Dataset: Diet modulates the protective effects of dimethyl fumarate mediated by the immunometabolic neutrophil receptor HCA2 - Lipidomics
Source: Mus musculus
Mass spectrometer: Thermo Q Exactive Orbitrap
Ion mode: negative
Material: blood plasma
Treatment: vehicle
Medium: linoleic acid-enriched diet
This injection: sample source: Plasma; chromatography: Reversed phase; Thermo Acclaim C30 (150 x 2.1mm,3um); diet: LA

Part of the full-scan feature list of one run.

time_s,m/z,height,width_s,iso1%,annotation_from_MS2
542,1534.103,1.9e6,15,78,
545,802.561,7.5e8,18,48,
545,1560.121,1.1e8,14,93,
545,742.539,1.1e8,18,44,
545,2317.673,1.9e7,14,142,
545,870.548,7.7e6,22,44,
545,816.576,7.3e6,18,53,PC 34:2; C42H80NO8P [M+CH3COO]-
545,846.586,4.5e6,18,51,
545,2321.685,4.5e6,10,-,
545,1628.106,4.4e6,18,91,
545,1617.095,2.0e6,14,85,
545,749.581,1.9e6,18,44,SM 34:0;O2; C39H81N2O6P [M+HCOO]-
545,2387.667,1.8e6,14,70,
545,2385.660,1.7e6,14,-,
545,743.488,1.6e6,18,44,C40H72O10P-
545,792.531,1.5e6,14,-,
549,859.534,4.8e7,14,49,PI 36:3; C45H81O13P [M-H]-
549,688.492,8.7e6,12,42,
549,804.522,4.3e6,22,61,
549,798.530,4.2e6,14,46,
549,773.535,3.5e6,12,50,
549,831.538,2.3e6,10,-,
549,662.477,1.3e6,10,-,
552,738.509,1.4e8,22,46,PE 36:4; C41H74NO8P [M-H]-
552,1586.135,3.0e7,18,94,
552,768.556,2.6e7,19,43,C43H80NO8P [M-H]-
552,885.550,2.4e7,15,52,PI 38:4; C47H83O13P [M-H]-
552,822.529,1.0e7,15,50,
552,2369.698,3.7e6,26,97,
552,714.508,2.9e6,11,51,
552,806.495,2.0e6,15,-,
552,674.513,1.3e6,11,-,
556,828.576,1.9e8,22,51,C44H82NO8P [M+HCOO]-
556,1612.147,8.9e6,26,102,
556,1654.124,2.7e6,22,96,
556,600.521,2.4e6,14,-,C35H70NO6-
556,1522.084,2.0e6,14,94,
556,1496.067,2.0e6,15,87,
556,872.602,1.4e6,22,46,
556,2395.712,1.2e6,15,93,
560,814.561,2.5e6,18,53,PC 35:3; C43H80NO8P [M+HCOO]-
560,554.515,2.2e6,14,-,C34H68NO4-
560,1680.139,1.6e6,22,95,
564,835.535,2.3e7,14,49,PI 34:1; C43H81O13P [M-H]-
564,764.524,1.8e7,18,50,PE 38:5; C43H76NO8P [M-H]-
564,780.520,2.4e6,17,45,
564,1619.106,1.1e6,18,117,
564,864.577,1.1e6,26,-,
564,938.537,1.0e6,10,-,
567,840.576,3.2e6,14,49,
567,1476.857,2.1e6,14,79,
571,797.605,1.2e8,18,46,
571,737.584,1.7e7,18,44,
571,714.509,1.0e7,18,41,C39H74NO8P [M-H]-
571,1605.180,4.7e6,11,96,
571,862.554,3.6e6,14,-,
571,1550.209,3.4e6,11,92,
571,920.564,2.5e6,22,56,C48H84NNaO12P-
571,1555.165,2.4e6,14,88,
571,865.591,2.4e6,14,-,
571,866.593,2.2e6,18,39,
571,1649.167,1.2e6,18,89,
571,811.620,1.2e6,15,42,
574,852.577,1.1e8,15,52,PC 38:5; C46H82NO8P [M+HCOO]-
574,796.600,7.5e6,15,-,
574,1636.151,6.4e6,15,116,
574,1581.180,6.3e6,15,98,
574,836.581,2.9e6,15,53,
574,770.562,2.5e6,22,-,
574,1660.153,1.9e6,15,108,
574,2421.724,1.8e6,22,112,
574,832.589,1.1e6,22,-,
574,736.578,1.1e6,15,-,
574,2365.747,1.1e6,15,69,
578,885.551,3.4e8,15,53,
578,1669.126,1.3e7,15,104,
578,790.562,1.2e7,18,47,
578,1772.105,7.5e6,15,97,
578,953.538,5.3e6,18,52,
578,1693.126,5.3e6,15,104,
578,730.540,1.9e6,18,40,
578,2452.690,1.5e6,15,122,
578,1643.110,1.5e6,19,115,
578,862.597,1.5e6,19,57,
578,2476.695,1.2e6,19,145,
582,878.593,1.9e7,22,54,PC 40:6; C48H84NO8P [M+HCOO]-
582,746.514,7.7e6,15,53,
582,740.524,5.2e6,15,47,PE 36:3; C41H76NO8P [M-H]-
582,810.567,2.7e6,19,48,
582,1737.113,1.3e6,22,111,
582,1719.143,1.2e6,15,93,
586,854.591,5.0e7,29,-,PC 38:4; C46H84NO8P [M+HCOO]-
586,794.571,3.9e6,26,46,
586,736.551,1.4e6,18,44,
589,840.577,5.6e6,18,48,PC 37:4; C45H82NO8P [M+HCOO]-
589,922.580,2.3e6,48,52,C48H86NNaO12P-
589,772.530,2.1e6,14,50,
593,861.551,2.5e7,17,50,PI 36:2; C45H83O13P [M-H]-
596,929.539,1.6e6,14,58,
600,709.553,6.0e6,13,42,
